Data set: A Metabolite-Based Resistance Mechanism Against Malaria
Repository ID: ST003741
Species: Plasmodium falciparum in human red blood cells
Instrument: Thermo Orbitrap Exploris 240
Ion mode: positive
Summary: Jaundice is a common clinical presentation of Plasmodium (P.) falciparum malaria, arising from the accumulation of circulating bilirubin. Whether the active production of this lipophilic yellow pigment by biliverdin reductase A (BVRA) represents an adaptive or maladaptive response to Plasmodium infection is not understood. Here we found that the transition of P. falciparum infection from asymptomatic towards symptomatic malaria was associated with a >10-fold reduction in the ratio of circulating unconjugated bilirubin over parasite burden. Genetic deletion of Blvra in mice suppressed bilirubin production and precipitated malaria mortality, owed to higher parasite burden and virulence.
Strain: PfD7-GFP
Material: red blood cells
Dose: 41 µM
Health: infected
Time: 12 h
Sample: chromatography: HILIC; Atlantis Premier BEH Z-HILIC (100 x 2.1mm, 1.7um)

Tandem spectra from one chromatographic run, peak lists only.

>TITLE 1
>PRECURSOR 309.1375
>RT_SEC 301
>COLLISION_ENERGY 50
peak_mz, RA
59.0490, 1.000
129.9829, 0.383
170.0633, 0.776
226.0325, 0.393
END

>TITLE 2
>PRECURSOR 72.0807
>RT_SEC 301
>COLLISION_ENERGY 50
peak_mz, RA
55.0542, 0.248
72.0809, 1.000
END

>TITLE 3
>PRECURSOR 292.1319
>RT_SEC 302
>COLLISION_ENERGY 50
peak_mz, RA
58.0150, 0.261
60.0808, 1.000
66.4867, 0.295
82.9391, 0.292
83.4885, 0.306
87.3163, 0.305
112.5526, 0.262
207.4056, 0.321
END

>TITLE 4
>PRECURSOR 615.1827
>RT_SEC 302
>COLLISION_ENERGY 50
peak_mz, RA
144.8835, 0.122
403.9620, 0.114
466.1057, 0.112
482.1321, 0.190
495.1471, 0.157
496.1517, 0.768
497.1576, 1.000
556.1728, 0.963
557.1636, 0.196
615.1818, 0.949
END

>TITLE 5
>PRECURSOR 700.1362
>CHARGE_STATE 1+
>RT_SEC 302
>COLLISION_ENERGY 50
peak_mz, RA
169.9116, 0.794
184.9262, 0.798
245.0644, 0.778
266.2644, 0.754
424.1306, 1.000
END

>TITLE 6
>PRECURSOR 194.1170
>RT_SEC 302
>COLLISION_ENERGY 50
peak_mz, RA
135.0437, 1.000
136.0832, 0.445
153.9759, 0.404
194.1184, 0.629
END

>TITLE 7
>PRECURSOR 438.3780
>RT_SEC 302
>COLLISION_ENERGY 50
peak_mz, RA
50.9946, 0.753
62.9260, 0.847
116.5140, 0.793
435.6188, 1.000
END

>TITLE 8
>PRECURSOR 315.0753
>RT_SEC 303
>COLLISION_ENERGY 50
peak_mz, RA
84.0437, 0.334
97.0283, 1.000
267.7867, 0.364
311.8553, 0.377
END

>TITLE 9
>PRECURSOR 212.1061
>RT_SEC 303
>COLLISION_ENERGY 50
peak_mz, RA
58.0651, 1.000
94.1055, 0.598
168.0679, 0.744
END

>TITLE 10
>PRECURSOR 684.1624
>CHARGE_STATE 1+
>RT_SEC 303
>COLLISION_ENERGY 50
peak_mz, RA
84.3755, 0.864
88.6407, 0.859
90.8687, 0.919
135.6844, 1.000
END

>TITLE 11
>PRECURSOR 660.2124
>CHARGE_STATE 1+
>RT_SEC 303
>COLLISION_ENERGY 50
peak_mz, RA
99.9677, 0.223
356.2630, 0.190
498.1536, 0.473
557.1609, 0.815
616.1722, 1.000
652.4149, 0.216
END

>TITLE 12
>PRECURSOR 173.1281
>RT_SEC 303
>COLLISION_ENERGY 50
peak_mz, RA
41.5091, 0.745
65.5709, 0.655
126.1011, 1.000
127.1047, 0.982
END

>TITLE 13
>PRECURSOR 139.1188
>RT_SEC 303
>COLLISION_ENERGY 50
peak_mz, RA
46.0642, 0.033
47.0531, 0.111
92.1101, 1.000
139.1192, 0.063
END

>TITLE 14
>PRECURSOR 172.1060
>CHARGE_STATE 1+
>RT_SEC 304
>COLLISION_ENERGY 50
peak_mz, RA
41.3617, 0.433
43.8457, 0.427
52.2903, 0.407
53.5904, 0.411
80.6859, 0.464
98.4420, 0.524
126.1009, 0.573
127.1044, 1.000
158.4998, 0.472
END

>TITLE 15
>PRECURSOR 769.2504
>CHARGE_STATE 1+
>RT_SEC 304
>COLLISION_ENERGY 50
peak_mz, RA
187.9015, 0.316
193.1759, 0.251
521.1387, 1.000
594.1671, 0.454
656.1662, 0.493
748.3868, 0.267
END

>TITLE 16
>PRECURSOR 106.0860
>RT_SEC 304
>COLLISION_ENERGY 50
peak_mz, RA
58.0650, 1.000
106.0863, 0.838
END

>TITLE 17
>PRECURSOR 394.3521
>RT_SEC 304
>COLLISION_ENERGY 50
peak_mz, RA
88.9794, 0.717
94.0959, 0.659
94.1042, 1.000
206.9915, 0.646
391.1154, 0.755
394.3494, 0.785
END

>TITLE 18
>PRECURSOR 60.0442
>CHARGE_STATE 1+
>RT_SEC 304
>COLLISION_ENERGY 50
peak_mz, RA
42.0337, 0.012
43.0178, 0.358
60.0443, 1.000
END

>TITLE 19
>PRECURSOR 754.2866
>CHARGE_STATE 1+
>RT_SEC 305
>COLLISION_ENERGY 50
peak_mz, RA
497.1401, 0.623
498.1496, 0.647
557.1635, 0.655
585.1310, 0.256
616.1801, 1.000
701.9607, 0.205
749.6185, 0.223
END

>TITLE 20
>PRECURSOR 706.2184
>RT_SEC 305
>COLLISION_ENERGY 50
peak_mz, RA
146.8641, 0.561
498.1479, 0.993
557.1730, 0.778
616.1764, 1.000
END

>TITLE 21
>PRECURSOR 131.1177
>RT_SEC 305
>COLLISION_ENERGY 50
peak_mz, RA
41.0385, 0.022
44.0493, 0.104
86.0963, 1.000
103.0549, 0.028
131.1181, 0.062
END

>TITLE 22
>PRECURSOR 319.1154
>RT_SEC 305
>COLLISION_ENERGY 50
peak_mz, RA
67.3242, 0.847
72.2863, 0.838
168.2826, 0.863
207.0397, 1.000
288.0895, 0.835
292.6129, 0.770
END

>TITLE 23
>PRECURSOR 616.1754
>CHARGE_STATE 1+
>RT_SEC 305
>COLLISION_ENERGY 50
peak_mz, RA
467.0974, 0.026
468.1027, 0.054
469.1112, 0.017
470.1182, 0.017
471.1258, 0.018
481.1108, 0.029
482.1183, 0.080
483.1261, 0.151
484.1352, 0.016
496.1336, 0.039
497.1417, 0.480
498.1496, 0.765
557.1627, 0.773
616.1757, 1.000
END

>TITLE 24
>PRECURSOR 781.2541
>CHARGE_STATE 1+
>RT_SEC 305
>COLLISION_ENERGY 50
peak_mz, RA
152.9351, 0.131
497.1431, 0.364
498.1531, 0.456
557.1660, 0.700
616.1791, 1.000
END

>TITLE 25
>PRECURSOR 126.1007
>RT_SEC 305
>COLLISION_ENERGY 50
peak_mz, RA
108.0452, 0.148
109.0745, 0.374
126.1008, 1.000
END

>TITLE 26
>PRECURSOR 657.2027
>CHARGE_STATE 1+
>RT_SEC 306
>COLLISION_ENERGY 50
peak_mz, RA
72.5679, 1.000
95.1523, 0.961
288.3825, 0.927
END

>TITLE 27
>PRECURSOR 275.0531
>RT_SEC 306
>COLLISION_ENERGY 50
peak_mz, RA
50.7552, 1.000
61.9086, 0.899
200.0618, 0.976
END

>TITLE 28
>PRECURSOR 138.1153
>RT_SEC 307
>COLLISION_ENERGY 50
peak_mz, RA
46.0645, 0.083
47.0532, 0.132
91.1067, 1.000
92.1102, 0.442
118.1200, 0.067
138.1145, 0.068
END

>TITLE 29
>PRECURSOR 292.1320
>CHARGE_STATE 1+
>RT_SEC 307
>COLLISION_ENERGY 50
peak_mz, RA
60.0808, 1.000
66.4323, 0.679
80.4038, 0.639
84.1768, 0.653
94.6221, 0.708
139.6872, 0.734
146.3506, 0.638
155.7157, 0.823
189.0752, 0.628
END

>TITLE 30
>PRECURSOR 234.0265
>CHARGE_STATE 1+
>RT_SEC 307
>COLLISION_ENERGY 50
peak_mz, RA
105.4866, 0.819
143.6401, 0.752
228.4281, 1.000
END
